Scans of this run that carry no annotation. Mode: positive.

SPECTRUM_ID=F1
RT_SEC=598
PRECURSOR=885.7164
403.355 / 12%
345.311 / 7%
301.284 / 20%
258.259 / 19%
257.256 / 100%
235.162 / 12%
213.228 / 25%
177.118 / 41%
175.138 / 12%
169.201 / 39%
133.090 / 10%
131.111 / 22%
127.152 / 9%
117.095 / 18%
113.136 / 15%
99.120 / 10%
89.063 / 45%
85.105 / 15%

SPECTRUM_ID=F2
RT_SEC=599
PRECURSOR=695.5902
329.316 / 88%
271.272 / 50%
241.260 / 56%
213.228 / 26%
197.233 / 100%
191.134 / 24%
175.139 / 30%
169.201 / 39%
141.169 / 44%
133.090 / 35%
127.152 / 50%
117.095 / 55%
113.136 / 47%
103.079 / 24%
99.121 / 36%
89.063 / 43%
85.105 / 71%
71.089 / 32%

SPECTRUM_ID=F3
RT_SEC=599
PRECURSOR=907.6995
907.700 / 100%

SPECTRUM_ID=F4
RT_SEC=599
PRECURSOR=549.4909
357.348 / 15%
300.308 / 13%
299.304 / 60%
241.261 / 28%
198.236 / 14%
197.233 / 68%
155.184 / 26%
141.168 / 46%
127.152 / 41%
117.096 / 28%
113.136 / 30%
111.121 / 16%
103.079 / 47%
99.120 / 31%
97.105 / 21%
87.084 / 17%
85.105 / 100%
71.089 / 41%

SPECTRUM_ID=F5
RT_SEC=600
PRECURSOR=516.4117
323.217 / 9%
178.122 / 7%
177.118 / 49%
175.102 / 6%
162.111 / 7%
134.094 / 7%
133.090 / 100%
124.085 / 8%
117.096 / 14%
109.079 / 7%
102.071 / 13%
89.063 / 68%
87.066 / 6%
87.048 / 10%
85.104 / 13%
80.059 / 10%
73.032 / 8%
71.089 / 5%

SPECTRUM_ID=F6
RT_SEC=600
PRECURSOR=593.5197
286.292 / 9%
285.289 / 44%
228.249 / 7%
227.245 / 40%
175.139 / 12%
170.204 / 6%
169.201 / 38%
127.153 / 20%
117.095 / 67%
113.137 / 31%
111.121 / 8%
99.121 / 27%
99.084 / 5%
97.105 / 6%
86.108 / 7%
85.105 / 100%
71.089 / 46%
59.054 / 9%

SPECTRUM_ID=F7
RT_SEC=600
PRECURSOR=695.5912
329.316 / 87%
271.272 / 45%
241.261 / 55%
213.229 / 27%
197.233 / 100%
191.134 / 25%
175.139 / 29%
169.201 / 37%
155.185 / 25%
141.168 / 45%
133.091 / 33%
127.152 / 52%
117.095 / 50%
113.136 / 44%
99.121 / 35%
89.063 / 43%
85.105 / 70%
71.089 / 28%

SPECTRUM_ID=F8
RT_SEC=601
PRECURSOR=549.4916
357.349 / 11%
300.308 / 11%
299.305 / 55%
241.261 / 26%
198.236 / 12%
197.233 / 69%
155.184 / 25%
141.168 / 39%
127.152 / 39%
117.095 / 20%
113.136 / 29%
111.121 / 19%
103.079 / 46%
99.120 / 31%
97.105 / 22%
87.084 / 19%
85.105 / 100%
71.089 / 43%

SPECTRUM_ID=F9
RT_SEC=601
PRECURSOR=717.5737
717.931 / 1%
717.574 / 100%

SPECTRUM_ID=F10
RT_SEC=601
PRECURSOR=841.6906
359.328 / 20%
302.287 / 18%
301.284 / 90%
257.256 / 28%
214.232 / 12%
213.229 / 86%
191.134 / 19%
175.139 / 26%
170.204 / 14%
169.201 / 100%
133.090 / 19%
127.152 / 19%
117.095 / 29%
113.136 / 27%
99.121 / 20%
89.063 / 23%
85.105 / 27%
71.089 / 9%

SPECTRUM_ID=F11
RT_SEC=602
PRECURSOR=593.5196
286.293 / 8%
285.288 / 44%
228.248 / 5%
227.244 / 38%
175.139 / 11%
170.205 / 7%
169.201 / 39%
127.153 / 21%
117.095 / 66%
113.137 / 30%
111.121 / 8%
99.121 / 27%
99.084 / 6%
97.105 / 8%
86.108 / 8%
85.105 / 100%
71.089 / 46%
59.054 / 9%

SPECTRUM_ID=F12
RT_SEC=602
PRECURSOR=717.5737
717.931 / 1%
717.574 / 100%

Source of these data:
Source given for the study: food metagenome
Mass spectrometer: maXis
Method: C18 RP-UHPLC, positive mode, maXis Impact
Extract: ethanol
Title: GFOP - Food - Plate8 normalLQ
MassIVE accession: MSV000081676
